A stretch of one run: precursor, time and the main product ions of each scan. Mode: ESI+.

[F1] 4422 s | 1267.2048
pk 604.6808 172; pk 790.4497 170; pk 840.7055 311; pk 855.0176 225; pk 1045.3007 199; pk 1048.3234 235; pk 1081.1508 191; pk 1130.5507 170; pk 1173.1777 381; pk 1179.3674 181; pk 1195.3528 186; pk 1197.4678 176; pk 1202.0010 285; pk 1203.2207 187; pk 1207.4739 783; pk 1223.4592 275; pk 1226.3735 283; pk 1231.3713 391; pk 1248.6675 543; pk 1249.2856 999; pk 1250.0142 436; pk 1250.6182 344

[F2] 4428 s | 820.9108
pk 183.9992 80; pk 507.5881 86; pk 521.6222 92; pk 536.7878 45; pk 549.6090 339; pk 562.7762 51; pk 563.7452 196; pk 564.8819 91; pk 575.6729 66; pk 592.7907 58; pk 802.0242 735; pk 803.0354 559; pk 803.9581 999

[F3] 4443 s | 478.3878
pk 185.0981 102; pk 254.2793 60; pk 263.3285 71; pk 280.2236 73; pk 309.3376 78; pk 338.8296 76; pk 341.3076 92; pk 382.4695 104; pk 391.4297 124; pk 405.3189 123; pk 418.3500 131; pk 419.4022 117; pk 420.3393 206; pk 421.3750 267; pk 433.4863 487; pk 435.3805 121; pk 437.0955 117; pk 442.5345 66; pk 443.4783 134; pk 459.8618 87; pk 460.5089 988; pk 461.4913 999

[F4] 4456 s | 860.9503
pk 183.1172 22; pk 719.9087 28; pk 800.7341 27; pk 801.7311 23; pk 802.8135 27; pk 843.0927 311; pk 844.0466 999

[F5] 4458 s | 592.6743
pk 592.3039 106; pk 592.9627 999

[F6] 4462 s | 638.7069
pk 296.3311 23; pk 297.3346 26; pk 310.3469 15; pk 311.3504 16; pk 324.3626 283; pk 325.3656 347; pk 326.3690 51; pk 328.3570 31; pk 329.3603 41; pk 339.3816 17; pk 352.3938 261; pk 353.3972 370; pk 354.4001 57; pk 356.3887 29; pk 357.3918 40; pk 380.4249 18; pk 381.4288 31; pk 619.6941 396; pk 620.6975 154; pk 638.7074 999

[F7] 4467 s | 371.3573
pk 95.0851 8; pk 109.1006 8; pk 135.1170 9; pk 136.1200 12; pk 147.1164 8; pk 148.1202 15; pk 149.1312 12; pk 150.1365 9; pk 162.1358 16; pk 176.1516 10; pk 204.1822 8; pk 206.1989 9; pk 216.1809 11; pk 217.1860 8; pk 244.2144 12; pk 258.2323 8; pk 259.2347 8; pk 260.2445 15; pk 261.2485 17; pk 274.2605 13; pk 352.3905 13; pk 371.3580 999

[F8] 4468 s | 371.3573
pk 135.0651 365; pk 136.0094 378; pk 146.9904 417; pk 149.0848 437; pk 160.9666 362; pk 162.0898 427; pk 190.1673 517; pk 204.1635 466; pk 216.1389 416; pk 230.1777 364; pk 234.2390 499; pk 235.2095 461; pk 244.2016 999; pk 245.1946 692; pk 258.2392 530; pk 259.2685 797; pk 260.2837 594; pk 261.2696 565; pk 274.2685 372; pk 275.2735 408; pk 288.3026 441; pk 289.2928 877

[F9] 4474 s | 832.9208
pk 103.0255 49; pk 111.9134 59; pk 111.9269 42; pk 113.9970 46; pk 184.0731 999; pk 185.0755 61; pk 230.9064 48; pk 421.9469 42; pk 463.3553 83; pk 464.3574 120; pk 465.0828 44; pk 465.1538 50; pk 551.4533 47; pk 555.5680 42; pk 649.5007 59; pk 785.5579 44; pk 832.9280 205

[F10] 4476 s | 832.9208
pk 184.0536 103; pk 355.1056 104; pk 463.4485 175; pk 464.4834 254; pk 465.3975 47; pk 507.5339 50; pk 535.6356 153; pk 547.5924 50; pk 561.5116 179; pk 573.6840 36; pk 575.6912 43; pk 604.6614 42; pk 649.7224 50; pk 691.8827 84; pk 706.4803 30; pk 731.0121 31; pk 772.7053 98; pk 773.6144 222; pk 774.8326 108; pk 814.8164 318; pk 815.8783 999; pk 816.6222 83

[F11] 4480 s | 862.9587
pk 562.1523 52; pk 563.6460 137; pk 575.7708 68; pk 577.6589 120; pk 589.6780 59; pk 591.6905 65; pk 665.5220 31; pk 679.6452 25; pk 681.0026 81; pk 769.8884 25; pk 787.7160 28; pk 788.8577 28; pk 789.7723 27; pk 798.9874 32; pk 802.7700 43; pk 803.8281 86; pk 804.8336 926; pk 808.8282 25; pk 833.1973 36; pk 835.9637 28; pk 844.8701 329; pk 845.9760 999

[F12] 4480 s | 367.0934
pk 95.0850 376; pk 109.1008 518; pk 136.0889 292; pk 159.1170 999; pk 161.1315 390; pk 284.2970 425

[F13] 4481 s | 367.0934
pk 145.0140 26; pk 165.0073 21; pk 241.2418 26; pk 255.2645 45; pk 303.3242 24; pk 307.2520 76; pk 308.9732 999; pk 311.2304 46; pk 321.3591 31; pk 324.3894 24; pk 331.2938 44; pk 340.1575 314; pk 348.7192 23; pk 349.3656 348; pk 350.3071 37

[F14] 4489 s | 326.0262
pk 132.1232 31; pk 169.0780 22; pk 170.0592 28; pk 181.0739 22; pk 183.2253 87; pk 193.0711 23; pk 194.2181 29; pk 207.1855 48; pk 209.1722 23; pk 228.2806 30; pk 248.1999 35; pk 249.2437 26; pk 265.1484 101; pk 266.0645 999; pk 267.0144 370; pk 268.0921 62; pk 283.1905 26; pk 284.2222 72; pk 291.1993 67; pk 307.1769 145; pk 308.2671 646; pk 309.2384 281

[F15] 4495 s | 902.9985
pk 603.6253 91; pk 883.9182 35; pk 885.8405 999

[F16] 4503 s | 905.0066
pk 203.2499 23; pk 239.9122 26; pk 294.1879 24; pk 519.4713 22; pk 565.6049 27; pk 577.7783 27; pk 603.8354 162; pk 605.7820 176; pk 607.8286 35; pk 633.7639 88; pk 711.4612 36; pk 816.8222 51; pk 822.2018 25; pk 843.0891 33; pk 844.1643 23; pk 847.4992 56; pk 857.2271 32; pk 858.7587 47; pk 870.0179 75; pk 886.5612 183; pk 887.5751 375; pk 888.2496 999

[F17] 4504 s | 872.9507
pk 184.0560 190; pk 294.2323 43; pk 323.3392 45; pk 464.4800 47; pk 492.6890 70; pk 573.6672 43; pk 599.7878 85; pk 636.9253 168; pk 669.8210 59; pk 731.8900 101; pk 733.6332 54; pk 745.1912 46; pk 772.0415 57; pk 812.7675 83; pk 813.9335 377; pk 815.0270 110; pk 827.1198 65; pk 830.0528 70; pk 838.2750 122; pk 838.9760 45; pk 854.9887 285; pk 856.1125 999

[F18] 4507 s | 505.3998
pk 281.1542 33; pk 283.2071 35; pk 307.2268 61; pk 311.3418 55; pk 357.3470 38; pk 375.1274 58; pk 405.6824 64; pk 411.3047 35; pk 417.4093 53; pk 429.3111 39; pk 445.4473 141; pk 446.3929 39; pk 447.4479 201; pk 459.4123 43; pk 461.3651 49; pk 464.2394 41; pk 470.5223 79; pk 474.3325 65; pk 478.4598 42; pk 487.4843 999; pk 488.5157 234; pk 497.2510 109

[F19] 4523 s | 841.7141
pk 184.0068 999; pk 585.5978 22; pk 711.7933 20; pk 756.9138 54; pk 781.6322 36; pk 782.7867 112; pk 783.7478 43; pk 794.7868 24; pk 812.1141 21; pk 823.8389 454

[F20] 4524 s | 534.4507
pk 175.1185 50; pk 237.1143 66; pk 256.3063 53; pk 283.3263 83; pk 345.1880 55; pk 365.3634 52; pk 402.3491 68; pk 446.3921 65; pk 447.4229 116; pk 450.7361 82; pk 470.3870 63; pk 472.4691 53; pk 474.2969 224; pk 475.4196 123; pk 476.4006 287; pk 498.4138 92; pk 499.5098 124; pk 503.2964 140; pk 506.6146 55; pk 516.6088 967; pk 517.4589 999; pk 518.5496 148

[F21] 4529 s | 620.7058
pk 619.6931 175; pk 620.4423 5; pk 620.7053 999; pk 620.8842 6; pk 620.9241 6; pk 621.0157 5

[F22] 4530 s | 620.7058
pk 602.6118 999; pk 603.5301 827

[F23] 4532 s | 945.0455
pk 181.1438 45; pk 197.1505 30; pk 211.2029 38; pk 225.1314 39; pk 267.2660 28; pk 474.3834 25; pk 636.7631 78; pk 825.6348 31; pk 881.8646 33; pk 886.8820 83; pk 909.1656 31; pk 926.2736 118; pk 927.1400 403; pk 928.0568 999

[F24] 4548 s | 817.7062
pk 183.9505 999; pk 184.9521 194; pk 186.0505 35; pk 757.7650 22; pk 799.7673 283; pk 800.6764 30

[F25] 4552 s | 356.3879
pk 103.9065 34; pk 111.1099 33; pk 139.0839 22; pk 170.1991 59; pk 180.1622 20; pk 225.0897 28; pk 251.2562 31; pk 268.1072 36; pk 269.3344 129; pk 286.2607 27; pk 296.1906 212; pk 297.1944 126; pk 299.1328 32; pk 303.2081 63; pk 313.1818 157; pk 314.2639 213; pk 321.3423 41; pk 327.3396 39; pk 339.3168 999; pk 340.0502 95; pk 347.8938 41

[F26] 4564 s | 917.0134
pk 347.2373 36; pk 478.5216 36; pk 532.5693 39; pk 603.3594 41; pk 608.8978 82; pk 617.6573 46; pk 620.1395 36; pk 632.7389 61; pk 634.6743 63; pk 733.9440 67; pk 829.7844 50; pk 831.8368 46; pk 832.8676 55; pk 837.7296 34; pk 839.7752 62; pk 857.6646 293; pk 858.8248 255; pk 880.8775 69; pk 881.9812 62; pk 883.0590 36; pk 898.7956 817; pk 900.0697 999

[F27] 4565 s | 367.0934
pk 95.0849 801; pk 109.1007 999; pk 111.1170 717; pk 121.1004 568; pk 128.8320 495; pk 135.9469 464; pk 201.1645 509; pk 210.2504 511; pk 215.1804 715; pk 255.2094 898; pk 285.2570 494; pk 296.2366 494; pk 356.6666 531

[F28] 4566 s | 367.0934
pk 123.1260 30; pk 173.1544 30; pk 189.1507 23; pk 231.2064 22; pk 255.2276 57; pk 257.2173 31; pk 265.2755 21; pk 269.3121 26; pk 277.1400 20; pk 279.2261 27; pk 293.2538 43; pk 307.1490 122; pk 309.0105 999; pk 321.2333 29; pk 325.2644 93; pk 331.2853 89; pk 340.0175 515; pk 349.3448 409; pk 350.2921 47

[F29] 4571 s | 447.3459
pk 85.0415 213; pk 141.0594 740; pk 148.9473 47; pk 289.0713 999; pk 307.1634 356; pk 429.4332 43

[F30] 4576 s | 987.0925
pk 265.3209 52; pk 369.3203 69; pk 547.7868 70; pk 552.1602 65; pk 616.5342 60; pk 656.5007 57; pk 677.5677 105; pk 678.7438 97; pk 688.9578 79; pk 746.9630 58; pk 798.4196 46; pk 847.5054 50; pk 857.0933 51; pk 924.2841 51; pk 926.0125 63; pk 926.8311 132; pk 927.9340 74; pk 957.1566 65; pk 962.5130 105; pk 969.0815 371; pk 969.9781 999; pk 970.6636 49

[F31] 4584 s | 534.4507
pk 177.0665 70; pk 250.2480 79; pk 296.3454 75; pk 307.1777 153; pk 344.9505 88; pk 436.3936 63; pk 439.3179 87; pk 458.3554 76; pk 460.2796 98; pk 461.3588 78; pk 473.9944 187; pk 475.5645 186; pk 476.3324 191; pk 477.4628 82; pk 489.1436 83; pk 490.4091 85; pk 495.4865 86; pk 498.3611 68; pk 499.2298 92; pk 504.3880 91; pk 516.5419 999; pk 517.5256 793

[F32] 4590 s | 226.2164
pk 123.0077 40; pk 124.0053 36; pk 126.1225 104; pk 136.1025 61; pk 140.0541 194; pk 155.1315 93; pk 164.0684 32; pk 166.1047 999; pk 167.1129 292; pk 168.1561 94; pk 169.1646 70; pk 170.1288 82; pk 180.1613 268; pk 181.1249 117; pk 183.1653 74; pk 184.1844 59; pk 185.0528 68; pk 185.9841 33; pk 190.1060 92; pk 192.1226 50; pk 208.1317 888; pk 209.1287 213

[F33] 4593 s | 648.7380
pk 340.3931 18; pk 648.7360 999

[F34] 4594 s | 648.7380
pk 630.6266 999; pk 631.5872 833

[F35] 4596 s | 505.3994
pk 123.0421 77; pk 138.1634 65; pk 153.0829 36; pk 195.0827 51; pk 211.1376 43; pk 229.8394 53; pk 274.2430 46; pk 283.2073 39; pk 307.3517 71; pk 364.3890 42; pk 373.3440 45; pk 415.4640 49; pk 431.4387 60; pk 445.4105 224; pk 447.2877 116; pk 460.4580 102; pk 464.4343 35; pk 469.5356 44; pk 487.4844 999; pk 488.5682 259; pk 489.3485 89; pk 496.8414 165

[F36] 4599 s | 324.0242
pk 222.9766 195; pk 264.0029 454; pk 264.9868 999

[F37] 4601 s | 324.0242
pk 123.0424 79; pk 126.0685 70; pk 180.0508 62; pk 195.1320 79; pk 204.2036 46; pk 210.2528 76; pk 226.2082 53; pk 231.2697 45; pk 234.1800 56; pk 236.0699 45; pk 237.1557 69; pk 239.1776 55; pk 253.3135 97; pk 264.0100 999; pk 264.9490 571; pk 265.9991 85; pk 277.2104 59; pk 282.2613 209; pk 288.3160 206; pk 305.2316 569; pk 306.1837 717; pk 307.1638 270

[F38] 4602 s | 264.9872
pk 132.1380 25; pk 133.1417 34; pk 207.9757 28; pk 221.9924 126; pk 222.9767 999; pk 223.9780 804; pk 224.9787 428; pk 241.9866 21; pk 247.9729 24; pk 264.9861 353

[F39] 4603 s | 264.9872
pk 109.0946 75; pk 132.0952 812; pk 133.1634 999; pk 134.0829 184; pk 147.0276 45; pk 149.0599 48; pk 151.1584 49; pk 166.1272 39; pk 169.0582 44; pk 173.2192 49; pk 177.1475 91; pk 181.0484 82; pk 204.2066 71; pk 205.0579 135; pk 207.0804 120; pk 211.1716 43; pk 221.2210 41; pk 222.1649 60; pk 223.1201 79; pk 237.2919 96; pk 247.0775 786; pk 248.2178 232

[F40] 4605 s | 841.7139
pk 183.9762 999; pk 672.8143 21; pk 756.6751 73; pk 781.6916 39; pk 782.7608 133; pk 783.6987 75; pk 823.7784 428

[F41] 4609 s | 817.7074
pk 183.9484 999; pk 184.9592 196; pk 186.0886 75; pk 757.6129 25; pk 758.6013 21; pk 799.7268 263; pk 800.6461 21

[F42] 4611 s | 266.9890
pk 109.0694 58; pk 123.0888 182; pk 154.9777 44; pk 167.9846 40; pk 169.1166 271; pk 181.1375 72; pk 183.1324 93; pk 193.1916 152; pk 203.2168 83; pk 204.2404 52; pk 205.1710 66; pk 206.1630 58; pk 207.0778 297; pk 209.1262 216; pk 211.1322 81; pk 221.2702 165; pk 224.1592 67; pk 225.1276 63; pk 231.2498 195; pk 239.1060 51; pk 249.2558 999; pk 250.2420 58

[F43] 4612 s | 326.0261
pk 169.1472 33; pk 179.1514 20; pk 182.0916 35; pk 193.0249 26; pk 222.1958 29; pk 237.2183 64; pk 238.2880 47; pk 251.1190 41; pk 263.1802 53; pk 264.1226 50; pk 265.3120 108; pk 266.0236 999; pk 267.1109 301; pk 268.1752 21; pk 284.3114 63; pk 290.3297 80; pk 293.1924 21; pk 294.2433 41; pk 307.3361 54; pk 308.3163 312; pk 309.1985 156; pk 318.3057 34

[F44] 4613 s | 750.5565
pk 184.1201 999; pk 185.0316 417; pk 259.2094 77; pk 300.3745 329; pk 364.3998 830; pk 365.3887 140; pk 387.3591 488; pk 390.3415 808; pk 392.2609 211; pk 495.8112 150; pk 512.6585 84; pk 577.7330 129; pk 609.8063 394; pk 619.8121 74; pk 626.6749 605; pk 661.8461 100; pk 690.4478 343; pk 691.5250 163; pk 692.8563 94; pk 709.1337 102; pk 732.6781 636; pk 733.6258 167

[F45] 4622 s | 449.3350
pk 85.0910 144; pk 99.1118 52; pk 100.0960 85; pk 141.1483 467; pk 142.1827 298; pk 143.0889 63; pk 149.0690 63; pk 289.2603 198; pk 290.2323 359; pk 291.2604 425; pk 308.2442 65; pk 309.2176 216; pk 361.3908 92; pk 364.3464 63; pk 365.3757 166; pk 387.2221 69; pk 389.1637 146; pk 391.1559 310; pk 407.1913 114; pk 421.4713 67; pk 431.3369 999; pk 432.3342 176

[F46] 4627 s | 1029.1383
pk 241.1769 115; pk 281.2595 93; pk 351.4227 110; pk 389.2944 94; pk 504.5710 92; pk 636.5453 94; pk 674.0361 85; pk 721.1140 92; pk 797.8750 181; pk 838.8535 170; pk 867.8286 85; pk 884.7914 171; pk 898.2345 208; pk 938.2130 110; pk 942.2523 279; pk 967.7189 195; pk 969.0127 247; pk 970.8270 140; pk 993.1491 141; pk 994.4051 157; pk 1010.9169 620; pk 1012.1603 999

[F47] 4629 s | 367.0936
pk 137.1063 23; pk 181.1156 24; pk 193.2093 36; pk 233.2173 42; pk 237.2265 26; pk 241.2963 39; pk 257.2527 22; pk 283.3043 21; pk 293.2682 25; pk 295.0664 24; pk 307.2532 155; pk 308.3719 109; pk 309.1049 999; pk 322.8513 45; pk 325.2337 22; pk 339.3517 28; pk 340.1503 316; pk 348.4308 25; pk 349.3408 455; pk 350.2584 98

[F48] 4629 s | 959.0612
pk 143.1854 29; pk 153.0037 30; pk 184.0748 34; pk 352.3920 117; pk 449.9835 31; pk 472.7997 33; pk 583.3905 32; pk 632.6910 41; pk 646.7209 612; pk 647.7260 152; pk 678.1503 31; pk 691.2301 34; pk 752.0146 29; pk 878.2382 31; pk 941.0494 211; pk 942.0485 140; pk 959.0598 999

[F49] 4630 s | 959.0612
pk 589.5926 39; pk 600.4466 34; pk 632.7673 39; pk 646.7827 237; pk 647.9625 105; pk 701.4766 40; pk 721.3917 47; pk 756.8971 35; pk 786.8525 36; pk 838.0496 37; pk 839.6998 60; pk 874.6779 122; pk 898.7125 92; pk 900.5562 119; pk 914.9564 66; pk 916.1226 37; pk 923.3492 37; pk 924.1722 43; pk 929.1834 32; pk 941.0524 512; pk 942.0675 999; pk 942.8335 32

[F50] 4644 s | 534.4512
pk 137.0467 82; pk 180.0198 77; pk 348.0449 82; pk 351.1741 79; pk 364.2777 87; pk 409.2740 154; pk 422.3566 84; pk 434.3806 68; pk 439.4158 118; pk 447.0739 184; pk 471.3228 127; pk 474.3531 323; pk 475.3210 172; pk 476.2234 296; pk 477.5768 87; pk 490.5408 257; pk 492.4434 95; pk 499.4896 271; pk 516.5878 999; pk 517.5097 879; pk 525.7122 379; pk 528.3066 82

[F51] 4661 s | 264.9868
pk 132.1381 42; pk 133.1417 36; pk 207.0027 32; pk 221.9925 135; pk 222.9768 999; pk 223.9780 705; pk 224.9788 402; pk 247.9717 32; pk 264.9863 628

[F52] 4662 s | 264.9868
pk 83.0534 24; pk 123.0687 61; pk 126.9934 24; pk 132.0409 999; pk 133.0740 759; pk 134.1464 240; pk 135.0872 25; pk 149.1403 30; pk 167.1561 46; pk 177.0158 52; pk 181.0328 54; pk 190.9709 54; pk 205.0902 69; pk 206.9913 79; pk 219.2216 98; pk 222.1635 39; pk 223.0828 113; pk 229.2152 42; pk 237.1665 39; pk 246.2088 138; pk 247.1918 476; pk 248.2159 29

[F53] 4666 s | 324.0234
pk 222.9767 189; pk 264.0030 449; pk 264.9870 999

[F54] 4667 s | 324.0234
pk 122.9721 55; pk 142.0910 62; pk 179.0654 118; pk 180.0567 221; pk 185.2140 90; pk 235.0643 75; pk 246.2141 91; pk 263.1793 111; pk 264.1324 999; pk 265.0383 962; pk 266.1059 235; pk 267.2676 71; pk 268.1755 119; pk 277.2195 100; pk 281.2738 98; pk 282.2217 170; pk 288.2614 74; pk 295.1943 85; pk 296.2920 144; pk 305.3232 454; pk 306.2766 983; pk 307.1912 272

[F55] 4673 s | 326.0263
pk 85.0998 24; pk 132.0991 31; pk 182.0721 29; pk 183.0210 27; pk 193.9724 39; pk 223.1543 22; pk 251.2137 51; pk 265.9695 999; pk 267.0908 332; pk 269.2965 33; pk 279.1660 21; pk 280.3056 56; pk 282.1182 25; pk 283.1652 50; pk 284.2284 36; pk 289.3423 29; pk 307.3809 171; pk 308.2642 385; pk 309.3419 117

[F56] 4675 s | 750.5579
pk 91.8611 25; pk 115.1272 22; pk 184.0732 999; pk 185.0769 244; pk 186.0773 94; pk 203.1356 23; pk 212.8322 24; pk 217.8109 20; pk 222.7459 21; pk 279.2280 22; pk 286.1469 20; pk 366.6587 25; pk 387.2879 38; pk 413.0239 21; pk 418.0453 20; pk 459.9822 22; pk 545.9774 26; pk 626.5850 71; pk 634.4017 22; pk 644.1434 21

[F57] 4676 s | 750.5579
pk 183.9910 941; pk 185.0033 337; pk 266.3165 138; pk 310.3268 83; pk 364.3728 704; pk 387.4210 327; pk 390.4006 999; pk 392.3802 207; pk 573.9318 109; pk 575.5829 104; pk 602.9436 87; pk 609.7297 330; pk 620.5821 111; pk 626.7467 914; pk 627.6708 210; pk 665.2178 98; pk 690.4252 161; pk 707.5925 181; pk 714.5125 105; pk 715.6893 110; pk 732.7234 781; pk 733.6906 267

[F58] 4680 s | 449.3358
pk 100.0970 73; pk 142.1316 255; pk 143.1429 145; pk 289.1308 155; pk 290.1632 487; pk 291.2701 646; pk 308.3144 142; pk 309.3142 228; pk 343.2891 62; pk 371.3554 63; pk 376.4431 95; pk 386.2692 65; pk 387.4337 73; pk 389.3661 231; pk 390.1328 74; pk 391.3151 180; pk 407.2802 190; pk 413.5006 65; pk 421.4692 90; pk 430.7292 67; pk 431.5217 999; pk 432.4318 261

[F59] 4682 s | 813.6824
pk 183.9970 999; pk 445.4911 81; pk 689.7847 20; pk 752.9650 23; pk 753.7330 42; pk 754.7835 50; pk 755.6315 43; pk 795.8769 210

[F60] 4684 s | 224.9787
pk 138.0003 31; pk 162.0007 11; pk 164.9225 12; pk 166.9573 100; pk 179.0269 54; pk 183.1127 20; pk 196.9663 20; pk 197.0387 8; pk 207.1476 8; pk 207.1858 5; pk 207.9749 7; pk 224.9788 999

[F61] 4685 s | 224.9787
pk 93.0532 90; pk 95.0972 30; pk 97.1321 34; pk 102.1235 22; pk 107.1086 28; pk 123.1168 47; pk 129.0299 61; pk 141.1829 46; pk 155.1523 27; pk 164.1131 60; pk 167.0266 22; pk 168.1441 115; pk 169.1435 106; pk 179.0001 999; pk 181.0979 45; pk 182.1281 46; pk 183.0949 211; pk 183.9317 43; pk 197.1233 82; pk 207.1742 659; pk 208.1677 64

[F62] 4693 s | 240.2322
pk 126.0207 35; pk 135.1720 27; pk 137.0883 46; pk 140.9565 34; pk 152.0374 80; pk 164.0131 37; pk 169.1203 30; pk 180.0619 614; pk 181.0397 999; pk 181.9874 956; pk 194.1973 70; pk 196.2448 56; pk 197.1891 47; pk 198.0602 119; pk 199.0399 35; pk 199.9910 75; pk 205.2456 57; pk 206.1873 27; pk 212.1189 38; pk 222.1991 551; pk 223.1570 410; pk 224.1357 56

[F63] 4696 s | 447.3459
pk 85.0134 188; pk 99.0129 171; pk 141.0476 748; pk 148.8843 69; pk 289.0746 999; pk 307.1396 302; pk 429.3545 27; pk 431.1705 31

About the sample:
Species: Homo sapiens
MS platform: LTQ Orbitrap Velos
Preparation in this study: MPLEx chloroform/methanol extraction of cells; lipid (organic) phase dried and analysed by LC-MS/MS on an LTQ Orbitrap Velos, HSS T3 column, positive mode.
Sample: material: primary lung fibroblasts; treatment: icMERS-CoV infection; time: 48 h; method: lipidomics LC-MS/MS, positive mode, HSS T3, LTQ Orbitrap Velos
Study: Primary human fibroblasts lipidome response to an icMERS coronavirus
